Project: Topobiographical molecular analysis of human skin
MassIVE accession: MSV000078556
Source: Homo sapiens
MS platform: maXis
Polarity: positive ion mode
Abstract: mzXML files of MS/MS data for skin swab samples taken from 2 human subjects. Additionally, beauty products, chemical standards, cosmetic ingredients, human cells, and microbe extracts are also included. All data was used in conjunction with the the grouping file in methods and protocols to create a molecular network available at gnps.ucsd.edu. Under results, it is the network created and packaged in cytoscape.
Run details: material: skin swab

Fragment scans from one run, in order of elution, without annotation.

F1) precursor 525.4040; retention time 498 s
strong (>30%): 95.0856 115.1130 116.1194 122.1083 123.0432 149.1040 159.1054 173.1535 175.1653 185.1307 185.1717 203.1432 214.1559 221.1420 231.1937 233.1749 235.1066 249.1911 301.7266 516.8955 523.3690
medium (5-30%): 109.0637 177.1140 183.0432 243.1741 312.2201 313.3101 519.4072

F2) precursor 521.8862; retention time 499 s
strong (>30%): 173.1536 510.8915 511.3942 513.3707 519.4055 519.9071 521.8799
medium (5-30%): 115.1118 117.0895 175.1342 185.1385 214.1529 215.1489 231.1947 233.1752 243.1761 269.7193 272.1970 272.6993 289.2397 298.7416 299.2365 455.2389 511.8949 513.8697 514.3713

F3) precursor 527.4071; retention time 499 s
strong (>30%): 518.8875 524.3579 524.8586 525.3676 527.4030
medium (5-30%): 102.0703 109.1035 133.0880 147.1150 210.1161 243.1521 247.0458 252.1783 269.7242 301.2383 355.1917 355.7917 378.8026 385.3664 395.2169 452.8263 495.3956 519.3948 519.9021 521.3703 521.8646 522.3792 525.2504

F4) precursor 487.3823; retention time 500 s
strong (>30%): 487.3757
medium (5-30%): 101.0605 111.0786 161.0804 177.1152 189.1637 191.1852 195.1226 209.1605 211.1201 213.1647 217.1482 233.1495 257.2679 261.8032 263.2335 280.2075 309.8183 315.2142 331.3226 430.2110 449.8065 470.4290 484.3770 485.2878 485.3878
weak (<5%): 485.8213

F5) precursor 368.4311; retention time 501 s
strong (>30%): 117.0725 268.2552 366.1389
medium (5-30%): 105.0667 123.9423 188.9867 223.0827 241.2028 317.1751 351.2793 365.1312

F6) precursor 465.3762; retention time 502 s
strong (>30%): 463.3507 465.3698
medium (5-30%): 91.0503 101.0573 125.1359 133.0858 149.1305 159.1180 177.1324 183.1426 193.1254 202.1072 226.9566 239.1481 245.2241 247.1207 279.2329 315.2271 329.9126 338.1682 343.0187 362.2176 403.8120 462.3438

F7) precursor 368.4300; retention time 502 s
strong (>30%): 366.1329 368.4257
medium (5-30%): 112.0844 159.1105 209.1833 214.1642 244.1046 268.2615 278.2438 299.2022 321.1531 350.2887 353.3241

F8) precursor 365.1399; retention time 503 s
strong (>30%): 97.1026 141.1599 151.0938 177.1653 192.9539 243.0965 327.1774 345.2574

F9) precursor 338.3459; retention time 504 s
strong (>30%): 303.3106 321.3178 338.3446
medium (5-30%): 115.0934 128.1070 170.1523 226.2194 240.2313 254.2443 265.2469 279.2698 297.2661 300.3006 304.3051 314.0919 317.3008 322.3232

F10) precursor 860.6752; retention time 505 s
strong (>30%): 860.6716
medium (5-30%): 126.0965 133.0849 199.1450 241.1072 254.9771 255.1866 269.2413 277.1640 341.3531 352.2117 399.2628 404.2520 411.1809 441.2918 465.3459 487.2563 496.3653 514.3764 519.3892 521.2894 618.5419 703.2770 719.5138 735.4991 843.6413 844.6538
weak (<5%): 466.3737

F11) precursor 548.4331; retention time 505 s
strong (>30%): 539.9112 540.4163 542.3917 548.4281
medium (5-30%): 115.1125 117.0908 173.1549 175.1601 231.1929 269.7152 272.1912 279.2467 295.2279 298.7374 429.2776 431.3130 465.3692 530.4183 540.9098 542.8923
weak (<5%): 186.1226 315.2593 463.0758 541.9328 545.3664 546.3072 546.3391 546.4214

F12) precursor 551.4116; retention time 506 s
strong (>30%): 173.1535 539.9101 540.4144 542.3895 548.4257 548.9261 549.4271 551.4050
medium (5-30%): 115.1128 174.1536 175.1373 214.1583 231.1956 232.1979 233.1720 243.1782 269.7114 272.1954 330.7406 356.7787 385.8078 429.2839 465.3787 540.9132 541.4195 541.9118 542.9002 543.3976
